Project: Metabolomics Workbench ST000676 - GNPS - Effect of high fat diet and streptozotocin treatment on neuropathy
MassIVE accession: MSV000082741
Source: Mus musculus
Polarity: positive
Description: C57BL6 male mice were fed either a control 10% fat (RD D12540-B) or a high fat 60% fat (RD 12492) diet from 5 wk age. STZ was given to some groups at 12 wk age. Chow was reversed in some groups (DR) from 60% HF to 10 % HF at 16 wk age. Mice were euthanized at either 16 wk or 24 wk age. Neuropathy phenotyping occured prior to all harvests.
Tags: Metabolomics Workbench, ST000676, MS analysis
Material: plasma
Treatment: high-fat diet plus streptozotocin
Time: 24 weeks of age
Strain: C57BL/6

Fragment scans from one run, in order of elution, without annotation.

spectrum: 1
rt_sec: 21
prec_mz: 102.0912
moz: [60.0453, 60.0816, 102.0896]
ab: [100, 15, 79]

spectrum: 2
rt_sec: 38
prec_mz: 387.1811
moz: [59.0624, 105.0691, 121.0636, 128.9533, 156.0661, 173.1280, 215.1397, 280.9080, 280.9590, 301.1465, 304.9687, 304.9794, 324.8919, 324.9777, 327.0765, 328.0810, 328.1915, 342.8814, 342.9366, 342.9565, 342.9897, 370.1244]
ab: [84, 87, 25, 13, 7, 51, 16, 13, 25, 36, 7, 7, 7, 12, 100, 19, 15, 7, 11, 7, 7, 18]

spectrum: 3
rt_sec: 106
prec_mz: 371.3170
moz: [59.0619, 88.1120, 101.0595, 111.0431, 128.9513, 129.0542, 147.0652, 164.9513, 166.9501, 241.1806, 259.1844, 259.1945, 266.9789, 268.2630, 268.9771, 269.9810, 326.9317, 354.3275, 354.3707, 355.0724, 355.1090, 371.3193]
ab: [61, 3, 5, 6, 5, 18, 6, 4, 29, 5, 3, 3, 10, 8, 100, 3, 5, 3, 7, 3, 10, 54]

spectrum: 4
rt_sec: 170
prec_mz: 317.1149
moz: [59.0623, 88.1100, 98.9740, 102.0906, 128.9523, 210.9209, 210.9903, 216.9504, 233.1549, 240.1477, 256.9638, 257.9649, 258.2514, 275.1646, 280.9158, 282.1309, 282.2486, 298.9505, 299.1508, 300.1428, 300.2578, 317.1149]
ab: [1, 2, 2, 1, 6, 2, 2, 1, 1, 1, 23, 1, 2, 1, 1, 1, 2, 2, 1, 2, 2, 100]

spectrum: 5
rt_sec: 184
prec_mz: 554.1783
moz: [207.0318, 223.0629, 266.9989, 281.0510, 297.0826, 341.0193, 355.0701, 371.1018, 445.1210, 519.1404, 537.1502, 554.1771]
ab: [6, 24, 14, 18, 6, 3, 63, 100, 3, 5, 10, 33]

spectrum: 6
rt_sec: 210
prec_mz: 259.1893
moz: [59.0654, 88.1129, 98.9742, 113.0534, 152.9677, 158.0112, 158.0533, 158.0817, 158.9934, 199.0349, 200.0602, 217.1537, 224.1771, 242.1365, 242.1814]
ab: [6, 8, 46, 4, 6, 100, 8, 8, 21, 19, 7, 2, 3, 32, 8]

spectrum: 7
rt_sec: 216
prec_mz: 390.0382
moz: [88.1098, 102.0606, 111.0467, 112.0460, 129.0526, 130.0571, 131.0631, 147.0638, 149.0250, 150.0217, 242.1820, 243.1908, 260.1896, 261.1949, 263.2319, 348.9846, 349.0613, 355.0810, 355.2483, 355.2772, 372.3223, 373.3210]
ab: [8, 5, 19, 9, 28, 18, 7, 8, 10, 5, 12, 6, 19, 13, 6, 9, 13, 7, 14, 11, 16, 100]

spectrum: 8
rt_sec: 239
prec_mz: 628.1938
moz: [207.0314, 223.0627, 241.0732, 266.9987, 281.0506, 297.0833, 341.0174, 355.0693, 371.1009, 389.1100, 429.0888, 445.1209, 593.1605, 611.1720, 628.1965]
ab: [4, 21, 3, 13, 15, 7, 14, 79, 100, 2, 14, 27, 8, 6, 80]

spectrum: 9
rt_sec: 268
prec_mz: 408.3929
moz: [71.0864, 113.1319, 149.0225, 167.0329, 261.1480, 279.1587, 391.2852]
ab: [3, 4, 100, 17, 4, 12, 63]

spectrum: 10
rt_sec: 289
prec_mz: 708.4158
moz: [88.1121, 593.5239, 708.4174]
ab: [13, 1, 100]

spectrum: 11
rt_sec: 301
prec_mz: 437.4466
moz: [88.1116, 149.0218, 150.0263, 217.0526, 235.0640, 261.0420, 279.0540, 279.1554, 350.3323, 350.3487, 377.1270, 377.1943, 377.2378, 378.1303, 391.2899, 392.2876, 396.2891, 420.3171, 437.4428]
ab: [50, 20, 9, 14, 6, 32, 7, 2, 4, 6, 100, 3, 3, 9, 3, 23, 3, 16, 46]

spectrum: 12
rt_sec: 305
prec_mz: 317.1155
moz: [88.1127, 98.9735, 102.1243, 128.9530, 168.9437, 210.9937, 234.9119, 254.9803, 256.9616, 257.9579, 258.2580, 272.9942, 275.1674, 282.2542, 298.9524, 299.1860, 300.1745, 300.2201, 300.2586, 300.2689, 300.2957, 317.1148]
ab: [2, 1, 1, 10, 2, 3, 2, 2, 15, 2, 1, 2, 2, 2, 2, 1, 2, 3, 1, 1, 1, 100]

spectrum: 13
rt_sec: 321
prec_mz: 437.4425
moz: [88.1119, 149.0215, 150.0262, 217.0523, 235.0618, 261.0428, 262.0424, 279.0529, 350.3413, 377.1277, 377.2442, 378.1352, 392.2876, 395.1377, 396.2925, 420.3173, 437.4465]
ab: [36, 15, 6, 11, 5, 31, 2, 4, 11, 100, 3, 5, 21, 3, 4, 10, 31]

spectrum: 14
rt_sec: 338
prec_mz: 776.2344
moz: [207.0305, 221.0823, 223.0625, 266.9987, 281.0510, 297.0824, 341.0177, 355.0701, 371.1011, 389.1114, 415.0377, 429.0894, 445.1204, 503.1090, 519.1404, 741.1971, 776.2344]
ab: [1, 1, 4, 3, 10, 4, 9, 25, 31, 2, 2, 15, 17, 11, 4, 13, 100]

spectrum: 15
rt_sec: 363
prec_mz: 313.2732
moz: [91.0540, 121.0275, 149.0225, 205.0843, 239.0686, 269.0347, 281.2486, 296.2143]
ab: [75, 2, 100, 32, 5, 4, 2, 3]

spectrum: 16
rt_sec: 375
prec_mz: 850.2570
moz: [221.0828, 223.0619, 266.9980, 281.0503, 297.0816, 341.0179, 355.0695, 371.1014, 389.1127, 415.0372, 429.0878, 445.1211, 463.1318, 503.1081, 519.1394, 577.1255, 593.1586, 799.1831, 815.2194, 847.5349, 850.2532]
ab: [1, 2, 2, 5, 3, 5, 24, 21, 1, 1, 9, 13, 1, 4, 3, 2, 1, 1, 12, 1, 100]

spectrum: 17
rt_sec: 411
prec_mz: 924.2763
moz: [221.0824, 223.0620, 266.9967, 281.0506, 297.0822, 341.0175, 355.0707, 371.1018, 415.0320, 429.0898, 445.1205, 503.1074, 519.1412, 577.1243, 651.1462, 873.2033, 889.2363, 924.2748]
ab: [1, 1, 1, 3, 1, 4, 15, 17, 1, 14, 11, 2, 2, 1, 1, 1, 11, 100]

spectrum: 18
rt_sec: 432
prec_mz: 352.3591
moz: [74.0969, 86.0957, 279.0906, 352.3563]
ab: [44, 1, 1, 100]

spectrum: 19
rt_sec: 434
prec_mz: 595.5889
moz: [59.0615, 263.2327, 281.2484, 282.2742, 301.1437, 313.2739, 316.1867, 317.1153, 317.1981, 537.5344, 577.5182, 578.4499, 595.5886]
ab: [9, 1, 2, 1, 1, 2, 1, 10, 1, 4, 7, 1, 100]

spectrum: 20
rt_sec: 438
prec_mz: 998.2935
moz: [221.0834, 223.0626, 266.9980, 281.0501, 297.0814, 341.0195, 355.0703, 371.1022, 415.0384, 429.0904, 445.1219, 503.1089, 519.1400, 593.1617, 725.1628, 963.2501, 998.2950]
ab: [1, 1, 1, 3, 1, 3, 11, 14, 1, 10, 9, 5, 2, 1, 1, 9, 100]

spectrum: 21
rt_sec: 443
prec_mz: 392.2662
moz: [57.0714, 71.0862, 113.1316, 149.0224, 150.0256, 167.0326, 168.0363, 262.1520, 279.1595, 280.1623]
ab: [2, 3, 3, 100, 50, 14, 7, 3, 6, 9]

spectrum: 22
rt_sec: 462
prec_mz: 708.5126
moz: [430.2365, 495.2695, 551.3291, 551.3560, 593.5198, 607.3935, 663.4572, 708.5106]
ab: [1, 7, 8, 1, 1, 16, 35, 100]

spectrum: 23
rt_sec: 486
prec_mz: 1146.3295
moz: [221.0829, 281.0505, 341.0180, 355.0699, 371.1013, 429.0890, 445.1194, 503.1104, 519.1409, 577.1241, 651.1430, 889.2404, 1095.2616, 1111.2968, 1146.3344]
ab: [1, 2, 2, 9, 10, 8, 8, 3, 2, 1, 1, 1, 1, 11, 100]

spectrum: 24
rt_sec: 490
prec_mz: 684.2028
moz: [147.0648, 207.0321, 221.0835, 266.9996, 281.0505, 295.1029, 341.0187, 355.0707, 400.9854, 429.0894, 489.0565, 616.1736, 638.1604, 667.4654, 682.0211, 684.2032]
ab: [1, 1, 3, 1, 2, 1, 11, 8, 1, 20, 1, 1, 1, 1, 1, 100]

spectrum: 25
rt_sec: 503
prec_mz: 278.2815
moz: [121.0278, 149.0226, 205.0852]
ab: [4, 100, 14]

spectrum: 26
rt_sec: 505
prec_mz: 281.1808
moz: [121.0276, 122.0314, 123.0328, 149.0222, 150.0256, 151.0274, 205.0850, 206.0888, 207.0910]
ab: [4, 3, 3, 56, 82, 100, 4, 8, 19]

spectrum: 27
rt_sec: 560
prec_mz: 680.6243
moz: [439.2041, 495.2666, 551.3303, 607.3922, 663.4540, 680.6234]
ab: [1, 6, 8, 12, 49, 100]

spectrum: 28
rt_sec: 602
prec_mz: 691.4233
moz: [301.1404, 413.2666, 691.4193]
ab: [32, 100, 31]

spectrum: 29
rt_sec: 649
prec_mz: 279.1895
moz: [93.0336, 121.0281, 149.0225, 205.0851]
ab: [2, 10, 100, 10]

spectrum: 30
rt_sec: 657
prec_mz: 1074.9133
moz: [505.2674, 521.2603, 757.5505, 775.5565, 997.7940, 1009.8189, 1015.8340, 1027.8450, 1039.8735, 1039.9148, 1057.8915, 1074.9181]
ab: [3, 1, 5, 1, 27, 1, 1, 30, 2, 1, 7, 100]

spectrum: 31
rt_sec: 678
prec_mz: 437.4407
moz: [88.1117, 149.0208, 150.0265, 160.9888, 217.0518, 235.0600, 261.0425, 279.0498, 301.1422, 350.3450, 377.1276, 377.1964, 377.2460, 378.1318, 392.2824, 395.1388, 420.3229, 437.4456]
ab: [50, 5, 2, 2, 14, 4, 32, 4, 4, 9, 100, 2, 7, 8, 3, 4, 5, 42]

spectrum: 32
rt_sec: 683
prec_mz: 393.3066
moz: [57.0715, 71.0864, 113.1318, 114.1352, 149.0225, 150.0254, 151.0277, 167.0329, 168.0365, 169.0382, 262.1517, 263.1537, 279.1580, 280.1619, 281.1660]
ab: [3, 5, 3, 2, 100, 99, 57, 12, 13, 11, 2, 3, 2, 10, 12]

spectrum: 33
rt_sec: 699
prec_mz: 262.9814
moz: [82.9981, 88.1128, 101.0082, 102.9663, 104.9918, 105.0270, 132.1362, 139.0358, 143.0217, 143.0376, 143.0542, 143.9948, 162.0022, 172.1074, 180.9790, 195.0064, 203.0347, 203.0702, 203.1108, 204.9394, 220.9685, 262.9811]
ab: [2, 3, 4, 2, 37, 2, 4, 2, 2, 2, 5, 2, 2, 2, 8, 3, 3, 3, 6, 2, 3, 100]

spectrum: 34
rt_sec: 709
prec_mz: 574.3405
moz: [149.0220, 205.0835, 279.1589, 296.1856, 574.3411]
ab: [38, 38, 100, 4, 6]
